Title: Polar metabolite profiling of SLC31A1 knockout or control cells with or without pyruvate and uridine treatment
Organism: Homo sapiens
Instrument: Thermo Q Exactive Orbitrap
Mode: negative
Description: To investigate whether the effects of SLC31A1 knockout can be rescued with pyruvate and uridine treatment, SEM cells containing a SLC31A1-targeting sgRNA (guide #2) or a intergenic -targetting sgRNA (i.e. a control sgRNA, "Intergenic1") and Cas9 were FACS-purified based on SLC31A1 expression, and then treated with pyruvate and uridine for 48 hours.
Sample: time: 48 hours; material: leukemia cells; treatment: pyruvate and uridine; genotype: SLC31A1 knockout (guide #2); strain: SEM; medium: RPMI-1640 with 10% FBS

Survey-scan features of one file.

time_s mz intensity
642 201.041 8.1e4
643 378.037 1.5e6
643 135.035 1.5e6
643 306.986 1.4e6
643 349.022 1.0e6
643 99.009 9.8e5
643 351.038 9.3e5
643 456.993 8.7e5
643 228.997 7.1e5
643 307.048 6.1e5
643 138.986 5.5e5
643 78.959 5.3e5
643 164.057 5.0e5
643 279.053 4.8e5
643 364.992 4.6e5
643 291.084 4.5e5
643 146.046 4.2e5
643 350.976 3.4e5
643 406.032 3.3e5
643 229.987 3.2e5
643 364.042 3.2e5
643 557.082 3.2e5
643 161.026 3.1e5
643 567.055 2.8e5
643 503.055 2.8e5
643 602.988 2.7e5
643 391.033 2.5e5
643 606.075 2.3e5
643 172.958 2.0e5
643 153.991 1.9e5
643 306.052 1.8e5
643 317.052 1.7e5
643 511.075 1.7e5
643 422.795 1.5e5
643 321.028 1.5e5
643 206.937 1.4e5
643 108.000 1.3e5
643 458.903 1.3e5
643 233.011 1.3e5
643 156.996 1.2e5
643 581.094 1.2e5
643 304.062 1.1e5
643 634.049 1.1e5
643 509.060 1.1e5
643 123.056 1.1e5
643 277.039 9.8e4
643 260.993 9.7e4
643 276.987 9.5e4
643 249.043 9.4e4
643 555.066 9.0e4
643 274.057 8.4e4
643 372.004 8.0e4
643 276.073 7.9e4
644 362.042 6.7e5
644 264.474 8.2e4
645 116.035 1.5e5
645 112.999 1.2e5
645 149.046 1.1e5
645 571.091 1.1e5
645 114.020 1.1e5
645 282.522 9.7e4
645 262.057 8.5e4
646 457.996 1.5e5
646 229.036 1.3e5
646 578.961 1.1e5
646 363.069 1.5e6
646 527.958 4.8e5
646 735.984 1.8e5
646 176.020 1.7e5
646 445.063 1.1e5
646 527.069 1.1e5
646 198.061 1.0e5
647 282.020 3.4e5
648 73.029 1.3e5
648 249.025 1.2e5
648 353.009 1.1e5
648 158.925 1.0e5
648 198.003 7.5e4
649 611.021 1.3e5
649 87.009 6.9e5
649 263.475 5.5e5
649 323.029 4.3e5
649 197.977 2.8e5
649 254.991 2.4e5
649 364.072 2.2e5
649 104.035 1.9e5
649 807.002 1.9e5
649 424.964 1.4e5
649 528.959 1.3e5
649 359.990 1.3e5
649 439.092 1.3e5
649 185.987 1.3e5
649 174.041 1.1e5
649 442.976 9.6e4
649 529.956 9.6e4
649 213.008 9.2e4
649 130.015 8.5e4
649 619.007 7.8e4
651 88.988 1.4e6
651 461.058 4.7e5
651 257.981 3.2e5
651 317.016 2.9e5
651 135.041 2.0e5
651 197.912 1.4e5
651 168.984 9.8e4
651 112.004 8.9e4
651 308.981 8.5e4
651 276.044 7.8e4
651 424.978 7.7e4
652 633.001 1.7e5
652 189.021 1.5e5
652 146.025 1.5e5
652 234.062 1.4e5
652 179.020 1.1e5
652 172.025 1.1e5
652 120.999 8.1e4
654 335.074 7.5e5
654 135.072 3.7e5
654 379.089 2.8e5
654 289.116 1.9e5
654 462.061 1.3e5
654 171.139 1.1e5
654 153.019 1.1e5
654 139.004 9.2e4
655 309.047 9.0e5
655 362.051 6.5e5
655 132.030 3.0e5
655 175.036 2.6e5
655 483.044 2.4e5
655 431.084 2.2e5
655 84.009 9.7e4
655 543.095 9.1e4
657 299.041 2.6e5
657 570.074 1.3e5
657 336.077 8.9e4
657 88.988 1.6e6
657 99.009 8.5e5
657 241.012 5.3e5
657 263.041 2.7e5
657 135.074 2.4e5
657 477.069 2.0e5
657 329.052 1.6e5
657 169.014 1.4e5
657 417.068 1.3e5
657 319.044 1.2e5
657 355.053 1.1e5
657 335.990 9.7e4
657 143.072 9.7e4
657 149.046 9.5e4
657 268.039 9.3e4
657 185.112 8.2e4
657 539.126 7.6e4
658 281.052 3.4e5
658 128.035 1.3e6
658 87.009 6.7e5
658 135.025 5.4e5
658 111.020 2.0e5
658 357.047 1.8e5
658 221.031 1.5e5
658 201.052 1.2e5
658 86.025 1.1e5
658 153.946 1.1e5
658 161.026 8.0e4
660 451.073 8.3e5
660 421.042 8.9e4
660 319.068 8.7e4
660 406.044 7.6e4
661 108.004 3.7e5
661 505.085 2.1e5
661 96.009 1.4e5
661 139.004 9.4e4
661 169.008 9.1e4
661 259.023 8.0e4
661 135.945 7.8e4
663 289.057 7.6e4
663 154.996 1.6e5
663 239.004 1.2e5
663 119.003 1.1e5
663 206.031 1.0e5
663 177.041 9.4e4
663 435.115 8.5e4
665 433.063 2.0e5
665 119.035 1.4e5
665 123.056 9.3e4
665 344.035 8.8e4
665 465.090 7.8e4
666 263.022 2.8e5
666 334.011 1.3e6
666 246.990 4.3e5
666 72.993 3.9e5
666 291.017 3.6e5
666 303.084 3.5e5
666 112.988 3.2e5
666 197.977 2.8e5
666 121.003 2.0e5
666 153.991 1.9e5
666 479.105 1.7e5
666 285.073 1.6e5
666 245.994 1.5e5
666 365.018 1.5e5
666 368.978 1.5e5
666 130.051 1.4e5
666 129.056 1.1e5
666 112.999 1.1e5
666 280.961 1.0e5
666 262.026 7.6e4
668 149.009 9.1e5
668 343.031 3.9e5
668 184.986 2.8e5
668 231.051 7.9e4
669 120.002 5.5e5
669 134.988 1.9e5
669 235.046 1.9e5
669 610.037 1.6e5
669 172.958 1.2e5
669 290.021 1.1e5
669 404.028 1.1e5
671 115.040 1.0e5
671 146.046 1.0e5
671 411.078 8.3e4
672 322.045 1.5e5
672 197.977 3.7e5
672 135.025 3.5e5
672 112.988 3.5e5
672 265.057 2.7e5
672 153.990 2.0e5
672 72.993 2.0e5
672 197.999 1.6e5
672 127.999 1.6e5
672 137.024 1.6e5
672 119.035 1.4e5
672 541.085 1.4e5
672 441.090 9.0e4
672 150.002 8.7e4
672 135.021 8.1e4
674 426.070 2.6e5
674 168.981 2.5e5
674 336.077 1.2e5
674 179.020 9.6e4
674 395.064 8.8e4
674 135.039 8.1e4
674 171.030 7.5e4
675 495.044 9.6e4
675 285.026 8.0e5
675 483.044 4.3e5
675 339.058 3.5e5
675 291.053 2.6e5
675 365.037 2.3e5
675 145.051 1.1e5
675 404.015 1.0e5
675 157.015 8.8e4
675 116.983 8.2e4
677 100.988 3.4e5
677 482.047 1.4e5
677 241.036 1.3e5
677 744.087 1.3e5
677 439.054 1.0e5
677 152.036 9.0e4
677 440.999 8.4e4
678 424.043 5.5e5
678 439.031 1.1e5
678 305.052 4.6e5
678 112.988 3.0e5
678 295.068 2.3e5
678 153.991 2.0e5
678 135.056 2.0e5
678 237.025 1.3e5
678 381.079 1.2e5
678 643.120 1.1e5
678 497.059 1.1e5
678 441.069 1.0e5
678 371.539 9.8e4
678 144.030 8.1e4
680 87.009 8.4e5
680 100.988 7.3e5
680 193.036 4.1e5
680 485.060 3.8e5
680 426.043 2.6e5
680 245.030 2.6e5
680 410.103 2.0e5
680 439.035 1.5e5
680 399.058 1.1e5
680 375.058 1.0e5
680 484.064 9.7e4
680 170.010 9.0e4
681 381.049 1.1e6
681 426.058 6.0e5
681 337.022 3.2e5
681 301.021 2.8e5
681 380.052 2.4e5
681 304.000 1.7e5
681 365.018 1.7e5
681 338.967 1.1e5
681 336.026 8.6e4
681 89.991 1.4e6
681 362.085 4.6e5
681 235.027 2.4e5
681 345.059 1.9e5
681 155.035 1.8e5
681 165.034 1.6e5
681 443.014 1.6e5
681 165.096 1.1e5
681 291.072 8.2e4
681 188.020 8.2e4
681 247.007 7.9e4
681 424.055 7.5e4
683 304.996 7.5e5
683 441.050 3.7e5
683 245.011 1.5e5
683 417.053 1.4e5
683 161.046 1.0e5
683 651.078 1.0e5
683 112.004 9.9e4
683 419.068 8.2e4
683 320.995 8.0e4
683 439.022 8.0e4
684 340.983 2.2e5
684 99.009 7.1e5
684 128.968 6.3e5
684 88.965 3.0e5
684 132.995 2.8e5
684 165.033 2.0e5
684 88.979 1.5e5
684 161.027 1.5e5
684 277.018 1.2e5
684 169.014 1.2e5
686 298.917 1.2e6
686 306.016 1.0e6
686 90.992 6.7e5
686 290.948 4.7e5
686 263.022 3.7e5
686 322.971 3.1e5
686 200.953 2.8e5
686 321.009 2.6e5
686 233.011 2.5e5
686 215.056 2.4e5
686 204.980 2.0e5
686 410.991 1.8e5
686 261.006 1.7e5
686 467.086 1.5e5
686 201.041 1.4e5
686 254.991 1.4e5
686 418.960 1.3e5
686 262.025 9.8e4
686 531.033 8.6e4
687 234.031 7.6e4
688 364.053 2.4e5
688 110.970 2.4e5
688 336.058 2.1e5
688 153.991 2.0e5
688 305.063 1.8e5
688 186.965 1.3e5
688 154.948 1.1e5
688 88.982 9.3e4
689 89.010 2.5e5
689 221.939 2.1e5
689 202.942 1.6e5
689 148.033 1.2e5
689 257.982 1.2e5
689 151.051 1.0e5
689 171.103 1.0e5
689 130.966 9.7e4
689 165.067 9.4e4
691 409.044 5.4e5
691 88.991 3.7e5
691 200.965 2.1e5
691 408.047 1.9e5
691 265.020 1.5e5
691 588.076 1.4e5
691 235.010 1.4e5
691 166.975 1.4e5
691 78.959 1.3e5
691 198.060 1.3e5
691 538.085 1.1e5
691 201.052 1.0e5
691 273.006 9.5e4
691 231.051 9.3e4
691 251.078 8.2e4
691 179.020 7.5e4
692 203.020 1.0e6
692 204.999 8.6e5
692 210.973 2.5e5
694 89.010 1.7e5
694 292.068 1.1e5
694 278.015 9.2e4
694 115.040 9.2e4
694 269.015 8.9e4
694 276.073 8.7e4
694 86.025 8.2e4
695 461.094 9.0e4
695 142.015 2.6e5
695 288.950 1.7e5
695 187.025 1.6e5
695 198.062 1.5e5
695 357.047 1.1e5
695 452.082 1.0e5
697 96.960 9.1e5
697 425.095 3.8e5
697 363.094 2.3e5
697 611.149 2.1e5
